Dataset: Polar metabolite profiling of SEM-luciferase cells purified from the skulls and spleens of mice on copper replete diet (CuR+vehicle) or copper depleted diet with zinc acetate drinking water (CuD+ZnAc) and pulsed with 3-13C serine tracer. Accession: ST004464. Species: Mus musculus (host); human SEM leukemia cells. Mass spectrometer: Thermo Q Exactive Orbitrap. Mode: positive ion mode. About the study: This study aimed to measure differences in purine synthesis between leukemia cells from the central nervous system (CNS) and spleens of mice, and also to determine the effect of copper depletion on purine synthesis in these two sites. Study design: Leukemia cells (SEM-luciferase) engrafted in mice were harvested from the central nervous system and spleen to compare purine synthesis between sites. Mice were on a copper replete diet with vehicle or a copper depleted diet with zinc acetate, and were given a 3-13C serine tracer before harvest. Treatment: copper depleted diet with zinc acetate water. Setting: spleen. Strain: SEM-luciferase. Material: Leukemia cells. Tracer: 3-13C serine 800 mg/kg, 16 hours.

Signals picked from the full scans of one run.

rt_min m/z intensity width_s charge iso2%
2.40 90.091 3.2e5 44 - -
2.40 616.143 3.2e5 9 - -
2.40 463.338 3.0e5 13 - -
2.40 337.315 3.0e5 48 - -
2.40 89.842 2.8e5 15 - -
2.40 87.511 2.8e5 13 - -
2.42 314.169 4.8e5 16 - -
2.42 212.147 4.1e5 18 - -
2.42 174.148 4.1e5 16 - -
2.42 719.544 3.3e5 46 - -
2.42 272.214 3.1e5 18 - -
2.42 413.371 3.0e5 32 - -
2.42 395.270 3.0e5 7 - -
2.42 844.623 2.9e5 15 - -
2.42 483.034 2.9e5 9 - -
2.42 291.243 2.8e5 13 - -
2.42 312.177 2.5e5 14 - -
2.44 227.172 9.2e5 17 - -
2.44 315.111 3.6e5 10 - -
2.44 690.393 3.5e5 8 - -
2.44 229.150 3.0e5 10 - -
2.44 238.058 3.0e5 8 - -
2.44 445.262 3.0e5 13 - -
2.44 146.980 2.8e5 10 - -
2.44 269.203 2.0e5 9 - -
2.46 75.055 4.8e5 54 - -
2.46 842.606 2.6e5 17 - -
2.47 424.319 3.3e5 10 - -
2.47 400.283 3.2e5 54 - -
2.47 694.890 3.1e5 10 - -
2.47 266.068 3.1e5 7 - -
2.47 429.264 2.8e5 18 - -
2.47 181.158 2.8e5 23 - -
2.47 443.247 2.7e5 8 - -
2.47 470.267 2.6e5 5 - -
2.49 304.200 7.9e5 23 - -
2.49 475.045 6.2e5 15 - -
2.49 190.097 5.3e5 11 - -
2.49 246.237 4.7e5 20 - -
2.49 182.164 4.0e5 64 - -
2.49 818.607 3.9e5 32 - -
2.49 358.351 3.8e5 61 - -
2.49 152.070 3.3e5 24 - -
2.49 155.106 2.6e5 34 - -
2.49 163.147 2.6e5 17 - -
2.49 172.152 2.5e5 68 - -
2.49 300.278 2.5e5 9 - -
2.51 170.117 9.7e5 24 - -
2.51 124.075 4.0e5 8 - -
2.51 188.127 3.9e5 29 - -
2.51 310.099 3.4e5 40 - -
2.51 496.274 3.0e5 10 - -
2.51 164.066 2.9e5 32 - -
2.51 242.207 2.8e5 49 - -
2.53 180.174 3.6e5 15 - -
2.53 355.203 3.1e5 10 - -
2.53 737.403 2.6e5 9 - -
2.53 295.200 2.6e5 10 - -
2.53 566.331 2.5e5 8 - -
2.55 459.042 9.3e5 17 - -
2.55 619.130 5.7e5 48 - -
2.55 648.224 5.0e5 17 - -
2.55 514.898 4.5e5 18 - -
2.55 298.174 4.0e5 20 - -
2.55 233.181 3.9e5 13 - -
2.55 290.242 3.4e5 16 - -
2.55 89.059 3.1e5 17 - -
2.55 736.509 3.0e5 29 - -
2.55 176.139 3.0e5 26 - -
2.55 303.235 2.5e5 10 - -
2.55 371.307 2.2e5 14 - -
2.57 130.086 1.2e6 13 - -
2.57 168.122 7.5e5 10 - -
2.57 142.122 5.0e5 26 - -
2.57 196.154 4.7e5 10 - -
2.57 247.082 4.1e5 60 - -
2.57 219.092 3.7e5 17 - -
2.57 218.208 3.0e5 10 - -
2.57 424.143 2.9e5 8 - -
2.57 116.107 2.6e5 13 - -
2.57 112.075 2.2e5 13 - -
2.59 284.925 7.1e5 31 - -
2.59 371.208 4.5e5 9 - -
2.59 500.276 3.5e5 11 - -
2.59 473.250 3.1e5 10 - -
2.59 288.218 2.9e5 8 - -
2.59 270.147 2.9e5 16 - -
2.59 256.221 2.5e5 62 - -
2.59 203.061 2.5e5 15 - -
2.59 290.259 1.8e5 14 - -
2.61 298.085 5.9e5 17 - -
2.61 253.122 4.2e5 23 - -
2.61 275.223 4.0e5 13 - -
2.61 456.254 3.1e5 8 - -
2.61 297.123 2.6e5 32 - -
2.61 254.088 2.1e5 13 - -
2.65 504.857 6.6e5 15 - -
2.65 208.152 4.2e5 14 - -
2.65 360.258 3.0e5 16 - -
2.65 243.092 2.3e5 16 - -
